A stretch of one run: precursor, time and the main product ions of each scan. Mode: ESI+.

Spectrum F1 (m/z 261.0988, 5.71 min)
79.055   13; 91.055   31; 97.031   22; 105.070   38; 117.071   44; 118.078   34; 119.085   46; 121.065   15; 129.069   12; 131.047   16; 135.078   21; 141.066   16; 143.087   14; 145.066   33; 146.071   100; 149.063   13; 154.079   17; 156.094   12; 159.080   13; 164.081   13; 169.102   42; 197.095   23

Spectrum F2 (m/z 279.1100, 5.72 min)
91.054   25; 97.028   95; 105.070   35; 107.086   21; 117.071   31; 118.077   32; 119.085   59; 121.066   18; 135.080   28; 143.085   25; 145.065   36; 146.072   100; 147.079   21; 149.059   23; 159.116   22; 163.075   37; 164.082   29; 165.088   20; 169.101   74; 187.111   25; 197.096   58; 215.106   26

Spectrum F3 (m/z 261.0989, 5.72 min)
79.053   20; 91.053   28; 93.070   17; 97.028   39; 105.070   35; 117.070   42; 118.076   50; 119.085   57; 121.067   14; 141.069   21; 143.083   21; 145.064   42; 146.073   100; 147.076   22; 149.061   19; 154.076   24; 156.093   27; 159.116   15; 164.079   21; 169.101   38; 182.071   15; 197.094   22

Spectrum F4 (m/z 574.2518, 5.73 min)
243.102   2; 261.112   37; 262.114   7; 279.123   100; 280.126   17; 281.128   2; 296.148   6; 297.154   1

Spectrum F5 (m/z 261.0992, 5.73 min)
79.054   18; 91.054   24; 93.070   16; 97.030   31; 105.071   48; 117.071   49; 118.076   53; 119.085   77; 121.066   25; 129.068   16; 131.083   19; 143.087   15; 145.065   37; 145.100   20; 146.072   100; 147.074   16; 149.060   20; 154.078   22; 156.092   16; 164.085   17; 169.100   43; 197.094   28

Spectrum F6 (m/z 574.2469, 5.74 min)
164.081   1; 243.104   1; 261.112   36; 262.115   6; 279.123   100; 280.126   18; 281.124   1; 296.148   7; 297.150   1

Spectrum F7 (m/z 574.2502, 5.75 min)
243.105   1; 261.111   38; 262.116   6; 279.122   100; 280.124   13; 281.133   1; 296.150   7; 297.150   1

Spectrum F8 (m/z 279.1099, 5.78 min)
91.054   24; 97.029   98; 105.070   41; 107.085   24; 117.069   28; 118.077   30; 119.085   57; 121.065   28; 135.081   35; 143.085   24; 145.065   47; 146.072   100; 147.079   21; 149.058   26; 159.116   24; 163.076   34; 164.082   33; 169.101   65; 187.110   26; 197.095   58; 215.106   28; 225.090   21

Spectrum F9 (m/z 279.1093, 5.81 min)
79.054   19; 91.054   19; 97.028   100; 105.069   44; 107.084   22; 117.070   31; 118.077   40; 119.085   57; 121.064   21; 133.065   19; 135.080   28; 145.064   36; 146.072   96; 156.093   19; 159.116   21; 163.075   37; 164.081   24; 169.101   61; 187.111   20; 197.097   54; 215.108   26; 225.090   21

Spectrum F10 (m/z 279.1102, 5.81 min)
91.054   25; 97.028   99; 105.070   42; 107.085   23; 117.070   31; 118.076   31; 119.085   57; 135.080   29; 145.064   46; 146.072   100; 147.078   21; 149.059   21; 156.093   19; 159.115   20; 163.075   39; 164.083   28; 165.089   20; 169.101   66; 187.111   25; 197.095   58; 215.105   28; 225.090   22

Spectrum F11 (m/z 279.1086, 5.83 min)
91.055   20; 97.029   100; 105.070   35; 107.085   21; 117.070   30; 118.076   32; 119.085   54; 121.064   20; 135.080   28; 143.085   20; 145.065   35; 146.072   97; 147.077   24; 149.058   21; 159.116   22; 163.075   38; 164.082   31; 169.101   58; 187.111   22; 197.096   61; 215.105   24; 225.091   23

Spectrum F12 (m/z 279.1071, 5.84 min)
79.053   18; 91.054   23; 97.028   96; 105.069   35; 117.069   29; 118.077   31; 119.085   50; 121.065   23; 135.079   35; 143.085   21; 145.064   41; 146.072   100; 147.078   22; 149.058   20; 156.092   21; 163.075   34; 164.084   30; 169.101   64; 187.111   22; 197.096   48; 215.106   23; 225.092   19

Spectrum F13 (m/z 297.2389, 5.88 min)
79.054   15; 97.028   43; 118.076   16; 119.085   34; 135.080   30; 145.063   21; 145.096   12; 146.072   60; 159.116   14; 163.076   57; 164.080   35; 165.086   23; 169.103   22; 180.174   100; 181.176   15; 187.109   16; 197.095   36; 199.112   19; 215.107   33; 225.087   17; 243.099   37; 261.111   21

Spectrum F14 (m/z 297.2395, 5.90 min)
97.029   28; 105.070   10; 121.063   10; 133.064   10; 135.079   14; 143.084   11; 145.067   17; 146.072   43; 147.077   14; 149.061   10; 159.078   9; 163.076   20; 164.081   26; 165.088   15; 169.100   21; 180.176   100; 181.186   10; 197.096   26; 215.105   23; 225.090   17; 243.101   20; 261.112   23

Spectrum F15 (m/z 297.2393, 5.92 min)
97.027   38; 105.068   19; 119.086   14; 121.064   13; 145.065   18; 146.073   49; 147.075   14; 149.066   11; 156.099   13; 159.115   13; 163.077   32; 164.084   27; 165.086   20; 169.101   31; 171.113   13; 180.174   100; 181.176   22; 187.120   13; 197.096   14; 215.106   18; 243.105   21; 261.111   30

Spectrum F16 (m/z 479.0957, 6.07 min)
109.029   4; 163.039   66; 164.043   5; 197.111   4; 285.033   4; 317.065   100; 317.214   4; 318.067   23; 319.088   6; 325.095   16; 326.096   4

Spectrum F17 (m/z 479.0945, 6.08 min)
97.027   4; 163.038   65; 164.040   11; 263.088   8; 267.159   5; 288.079   5; 317.067   100; 318.068   24; 325.089   22; 326.097   5

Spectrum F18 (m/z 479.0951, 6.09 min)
97.027   6; 163.038   72; 164.041   12; 164.099   6; 303.054   5; 317.066   100; 318.065   23; 319.067   7; 325.104   9

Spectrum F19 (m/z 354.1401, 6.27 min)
119.086   12; 133.090   9; 135.085   11; 146.076   17; 149.056   17; 161.060   15; 163.074   56; 164.083   60; 165.091   13; 167.083   16; 169.101   11; 185.090   21; 195.075   12; 199.072   9; 213.092   17; 223.115   9; 231.096   13; 241.082   23; 242.113   10; 259.098   13; 277.109   100; 278.108   22

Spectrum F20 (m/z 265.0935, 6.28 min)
79.060   6; 115.059   7; 116.063   6; 117.070   21; 119.091   7; 125.052   6; 145.064   82; 146.067   10; 147.076   8; 149.083   5; 155.060   12; 156.059   13; 157.066   5; 173.058   100; 174.064   19; 190.060   29; 190.102   9; 191.066   7; 203.069   16; 204.084   9; 205.086   13; 217.087   47

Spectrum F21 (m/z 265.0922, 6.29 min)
115.053   7; 117.069   45; 119.082   9; 119.112   6; 130.034   7; 131.048   6; 143.091   6; 145.066   55; 146.063   10; 147.080   12; 155.062   12; 156.060   16; 157.060   10; 173.059   100; 175.073   6; 185.065   6; 190.060   33; 191.064   6; 202.059   10; 203.073   11; 205.093   11; 217.086   52

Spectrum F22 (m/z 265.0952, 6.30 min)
91.054   9; 115.055   10; 117.071   23; 127.052   6; 129.070   6; 145.065   92; 146.068   15; 155.060   12; 156.057   12; 160.050   6; 173.059   100; 174.066   10; 175.078   6; 185.058   8; 185.097   6; 190.066   35; 191.066   8; 202.069   6; 203.068   12; 205.085   21; 217.087   45; 218.102   10

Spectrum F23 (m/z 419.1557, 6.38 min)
145.063   11; 167.069   46; 173.059   53; 187.073   11; 190.063   21; 191.064   11; 203.083   10; 205.086   100; 206.089   20; 217.085   58; 218.086   13; 219.097   11; 235.098   24; 247.093   13; 265.108   8; 315.080   10; 330.111   33; 331.119   10; 332.115   8; 343.111   9; 351.120   11; 383.144   9

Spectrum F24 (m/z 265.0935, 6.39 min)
91.052   7; 115.053   20; 117.070   41; 125.050   6; 129.068   12; 143.047   11; 145.064   100; 146.073   10; 147.075   11; 155.060   15; 156.053   14; 157.071   13; 160.052   9; 167.065   7; 173.059   96; 174.062   15; 175.071   10; 190.062   77; 191.058   9; 203.065   17; 205.086   24; 217.083   37

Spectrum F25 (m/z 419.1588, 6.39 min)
145.063   7; 159.084   7; 167.071   54; 168.076   6; 173.060   50; 174.062   7; 181.043   7; 187.071   10; 190.059   14; 203.066   12; 205.086   100; 206.089   16; 217.084   49; 235.099   17; 247.096   20; 315.085   9; 323.133   7; 330.112   44; 331.117   10; 343.124   6; 351.125   9; 383.144   9

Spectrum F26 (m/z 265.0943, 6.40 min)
115.055   15; 117.069   38; 118.069   7; 143.050   6; 145.064   100; 146.068   8; 147.079   7; 155.059   16; 156.061   10; 159.077   7; 161.094   5; 173.060   94; 174.062   10; 190.062   77; 191.064   11; 202.066   5; 203.067   9; 204.075   5; 205.084   12; 206.083   5; 217.087   47; 218.087   9

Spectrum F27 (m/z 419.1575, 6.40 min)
81.033   8; 145.064   8; 167.070   59; 168.076   9; 173.059   54; 190.063   14; 203.071   11; 205.087   100; 206.092   12; 217.085   54; 218.088   5; 235.098   16; 247.099   12; 265.105   12; 291.099   5; 299.089   5; 315.088   9; 330.107   40; 331.117   13; 343.118   7; 351.119   7; 383.152   9

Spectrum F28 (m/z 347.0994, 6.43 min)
77.040   4; 78.038   2; 79.053   5; 103.056   10; 104.051   3; 107.049   9; 108.055   2; 111.044   2; 125.063   2; 131.050   100; 132.053   6; 135.044   14; 136.043   2; 149.057   3; 163.038   16; 164.038   2; 181.051   2; 181.095   2; 254.092   2; 294.182   2

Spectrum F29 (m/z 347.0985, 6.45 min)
79.056   5; 80.064   2; 97.070   2; 102.047   2; 103.057   7; 107.048   12; 108.068   2; 125.063   2; 131.050   100; 132.052   10; 135.043   14; 137.118   2; 149.064   3; 151.039   2; 153.051   2; 163.037   16; 163.103   2; 164.040   2; 181.063   2; 245.141   2

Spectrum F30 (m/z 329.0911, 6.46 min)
67.052   3; 79.055   6; 103.053   19; 107.052   4; 131.049   100; 132.052   9; 135.044   23; 136.043   3; 163.040   7; 181.051   6; 315.081   13; 316.090   4

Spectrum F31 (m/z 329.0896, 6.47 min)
79.054   5; 103.053   20; 107.059   7; 123.119   4; 131.049   100; 132.056   14; 135.044   13; 163.039   8; 181.053   10; 182.051   2; 269.084   3; 315.095   12

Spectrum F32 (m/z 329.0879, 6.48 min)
79.057   3; 103.054   21; 107.050   7; 131.049   100; 132.051   15; 133.065   3; 135.045   14; 151.066   3; 163.036   14; 164.044   5; 181.048   7; 269.079   3; 283.090   3; 284.057   3; 315.081   15; 315.166   3; 316.078   3

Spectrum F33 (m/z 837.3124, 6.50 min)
167.074   10; 173.056   3; 205.087   33; 206.092   2; 217.086   7; 235.095   35; 235.144   8; 236.100   6; 247.094   7; 265.106   100; 266.110   13; 330.114   9; 331.113   5; 351.125   2; 369.135   3; 371.153   4; 374.967   2; 383.149   4; 383.253   2; 401.161   60; 402.159   11; 419.160   7

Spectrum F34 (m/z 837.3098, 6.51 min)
167.067   8; 173.058   4; 205.086   44; 206.084   3; 217.082   6; 223.101   3; 235.096   31; 236.098   5; 247.095   5; 265.107   100; 266.113   18; 267.112   3; 330.106   7; 331.113   4; 332.136   3; 369.130   6; 371.155   7; 383.150   9; 401.158   49; 402.162   13; 419.170   9; 420.165   3

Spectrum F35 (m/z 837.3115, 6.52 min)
167.069   6; 205.086   29; 206.094   2; 217.084   4; 223.094   3; 235.098   29; 236.105   4; 247.099   5; 265.107   100; 265.199   3; 266.106   15; 330.111   14; 331.109   3; 369.134   4; 371.135   3; 383.149   9; 384.139   4; 401.159   60; 402.155   13; 403.161   2; 419.171   7; 420.165   2

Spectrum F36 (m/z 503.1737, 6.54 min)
69.034   7; 85.026   13; 133.099   9; 137.059   100; 138.061   7; 145.048   7; 161.060   7; 162.063   9; 163.081   11; 175.072   48; 187.073   12; 188.105   7; 199.078   16; 209.151   8; 247.081   7; 251.117   7; 279.101   18; 280.109   7; 291.104   23; 292.104   14; 311.129   26; 323.125   22

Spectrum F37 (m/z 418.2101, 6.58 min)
118.067   11; 145.062   8; 167.071   76; 173.060   42; 187.077   10; 190.057   14; 203.073   13; 205.086   100; 206.090   9; 217.084   55; 218.084   12; 234.118   8; 235.100   18; 247.099   15; 265.103   12; 296.201   10; 314.210   10; 330.114   43; 331.117   13; 356.213   12; 374.229   19; 383.148   13

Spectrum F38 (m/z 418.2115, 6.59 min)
107.083   13; 118.067   24; 146.093   19; 167.069   50; 173.058   49; 174.091   10; 190.063   11; 203.068   17; 205.086   100; 206.093   12; 217.089   40; 218.087   12; 235.096   16; 247.100   9; 296.197   26; 314.206   21; 330.106   25; 343.121   10; 351.132   12; 356.219   13; 374.230   21; 383.167   8

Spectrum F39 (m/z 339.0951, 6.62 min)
81.046   3; 85.026   4; 97.027   4; 99.045   4; 101.036   2; 109.027   3; 117.028   3; 127.049   5; 131.088   3; 145.027   25; 146.036   4; 149.055   3; 153.096   3; 167.098   3; 177.054   100; 178.059   13; 193.122   3; 195.074   2; 243.132   4

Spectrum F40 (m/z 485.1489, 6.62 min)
71.048   21; 85.028   44; 129.055   19; 145.034   8; 147.061   5; 177.053   100; 178.055   9; 179.066   6; 339.110   6; 340.110   8

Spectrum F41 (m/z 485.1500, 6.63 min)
71.048   20; 73.028   3; 85.027   41; 87.043   3; 97.030   6; 127.038   6; 129.055   13; 130.073   4; 141.050   3; 145.026   3; 147.066   4; 177.055   100; 178.058   11; 179.069   8; 205.130   3; 215.129   3; 261.094   3; 287.091   4; 339.109   15; 340.112   3; 341.181   3

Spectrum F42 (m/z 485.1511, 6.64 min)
71.048   31; 72.050   3; 73.023   2; 75.047   2; 85.028   40; 86.031   3; 99.048   3; 129.055   25; 130.119   2; 145.031   3; 147.063   9; 177.054   100; 178.058   14; 179.069   5; 191.064   3; 195.067   3; 207.060   3; 213.080   2; 259.085   3; 287.086   3; 339.107   13; 355.162   3

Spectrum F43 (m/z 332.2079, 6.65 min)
69.065   22; 93.067   22; 105.069   21; 106.065   32; 107.082   48; 109.100   23; 119.086   24; 120.079   61; 121.100   24; 123.116   26; 146.098   41; 147.082   22; 148.116   29; 164.106   36; 167.067   24; 174.091   34; 177.058   22; 192.101   54; 244.168   28; 284.207   25; 285.185   20; 314.208   100

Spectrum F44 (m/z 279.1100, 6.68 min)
69.035   15; 79.054   17; 91.055   16; 97.028   100; 105.069   28; 117.071   18; 118.076   17; 119.084   20; 121.066   21; 133.066   13; 135.080   21; 145.065   15; 146.072   28; 147.080   20; 148.085   16; 159.111   14; 169.098   36; 182.070   12; 187.107   19; 197.096   39; 215.104   27; 243.102   13

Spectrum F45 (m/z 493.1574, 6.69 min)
89.037   2; 97.028   4; 145.022   2; 177.054   100; 178.057   12; 195.062   3; 285.211   2; 321.107   2; 321.153   2; 322.138   2; 338.921   2; 339.104   27; 340.104   5

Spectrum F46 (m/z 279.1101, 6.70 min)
69.033   19; 79.053   23; 93.070   20; 97.029   100; 105.070   30; 118.076   25; 119.085   35; 121.065   22; 131.088   19; 133.064   20; 135.077   21; 143.085   23; 145.064   25; 146.072   34; 147.081   36; 154.075   18; 159.079   22; 169.100   41; 187.108   18; 197.095   39; 215.106   26; 243.099   28

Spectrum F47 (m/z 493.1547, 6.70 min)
97.029   6; 145.034   4; 165.046   4; 177.055   100; 178.055   12; 179.063   3; 195.066   3; 247.132   2; 321.094   4; 339.113   24; 339.248   2; 340.110   8; 414.812   2

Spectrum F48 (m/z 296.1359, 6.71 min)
97.029   100; 105.070   18; 118.078   16; 119.085   17; 121.063   20; 137.059   14; 143.087   19; 146.075   30; 147.079   24; 149.061   22; 159.080   21; 163.074   38; 165.089   22; 169.099   57; 184.079   15; 187.111   40; 197.094   42; 199.113   18; 215.106   77; 225.094   18; 243.102   33; 261.111   19

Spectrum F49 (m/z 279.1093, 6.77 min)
91.054   18; 93.070   14; 97.028   100; 105.071   24; 107.085   13; 118.077   15; 119.085   34; 121.065   21; 129.067   13; 131.084   19; 133.063   14; 135.080   17; 143.084   13; 145.065   16; 146.072   28; 147.080   30; 156.094   13; 159.080   15; 169.100   35; 187.112   21; 197.097   25; 215.104   21

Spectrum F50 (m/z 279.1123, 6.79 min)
91.055   36; 97.029   100; 105.072   26; 117.070   20; 118.075   20; 119.085   41; 121.064   22; 131.086   18; 133.065   19; 137.058   17; 143.084   23; 145.065   21; 146.071   39; 147.081   40; 159.115   20; 163.075   15; 169.102   38; 173.097   13; 187.110   19; 197.096   32; 215.106   23; 243.104   15

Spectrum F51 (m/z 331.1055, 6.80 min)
79.051   4; 81.070   12; 91.055   6; 103.053   11; 109.064   10; 119.051   6; 123.039   5; 131.049   100; 132.050   11; 137.059   10; 147.132   4; 157.106   6; 160.099   4; 165.055   5; 212.198   4

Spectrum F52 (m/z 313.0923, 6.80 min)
71.049   5; 79.054   5; 81.069   7; 91.059   11; 93.075   5; 103.053   24; 104.055   7; 107.093   4; 119.051   7; 131.049   100; 132.053   19; 133.056   4; 165.052   4; 187.146   5

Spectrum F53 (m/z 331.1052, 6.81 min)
79.056   3; 81.070   8; 91.053   8; 103.052   15; 104.054   3; 109.067   8; 119.052   6; 119.111   3; 123.039   4; 131.049   100; 132.055   9; 137.062   4; 137.100   3; 147.042   4; 147.091   6; 149.059   4; 165.050   5; 179.069   3; 199.129   4; 314.203   3

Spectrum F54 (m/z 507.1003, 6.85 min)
131.052   17; 331.081   100; 332.087   27; 332.150   5

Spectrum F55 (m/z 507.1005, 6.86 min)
131.050   11; 137.065   3; 149.100   3; 163.037   3; 165.054   3; 165.079   3; 207.062   4; 331.080   100; 331.204   3; 332.086   20; 332.172   3; 333.091   3; 507.101   3

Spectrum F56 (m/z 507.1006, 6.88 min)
131.048   12; 147.037   2; 151.057   2; 331.081   100; 331.205   2; 332.087   18; 333.086   4; 369.129   2; 507.103   7

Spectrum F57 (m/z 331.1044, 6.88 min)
67.060   2; 71.013   2; 77.033   2; 79.056   2; 81.073   6; 91.057   5; 93.069   3; 103.054   18; 107.046   3; 109.065   10; 119.050   5; 131.049   100; 132.054   9; 137.061   10; 138.057   2; 149.059   5; 151.120   3; 164.090   2; 165.051   3

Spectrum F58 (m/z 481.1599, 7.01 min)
85.025   8; 97.029   10; 105.034   100; 106.036   7; 109.064   8; 127.040   26; 145.047   7; 151.070   7; 156.085   6; 161.060   9; 179.069   15; 180.072   7; 197.082   37; 207.065   5; 215.094   12; 249.075   53; 250.080   10; 267.086   43; 269.089   5; 303.077   6

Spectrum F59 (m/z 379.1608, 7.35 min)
93.068   8; 121.060   22; 122.065   5; 133.053   5; 149.061   100; 150.061   12; 151.093   6; 159.053   5; 177.053   32; 178.059   6; 195.062   7

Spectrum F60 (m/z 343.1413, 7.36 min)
69.090   6; 77.052   6; 79.055   15; 81.069   9; 93.070   31; 105.067   15; 121.063   6; 121.099   34; 122.109   8; 131.050   24; 131.087   6; 149.093   93; 150.091   7; 151.031   6; 159.046   17; 167.103   7; 175.035   12; 175.068   6; 177.054   100; 178.050   10; 215.097   6; 321.081   8

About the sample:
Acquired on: micrOTOF-Q II
Preparation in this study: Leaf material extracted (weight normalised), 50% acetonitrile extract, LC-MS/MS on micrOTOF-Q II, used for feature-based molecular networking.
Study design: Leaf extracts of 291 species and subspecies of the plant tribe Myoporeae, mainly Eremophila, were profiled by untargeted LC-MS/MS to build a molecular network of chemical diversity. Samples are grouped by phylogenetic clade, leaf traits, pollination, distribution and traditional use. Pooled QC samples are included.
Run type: pooled QC
Data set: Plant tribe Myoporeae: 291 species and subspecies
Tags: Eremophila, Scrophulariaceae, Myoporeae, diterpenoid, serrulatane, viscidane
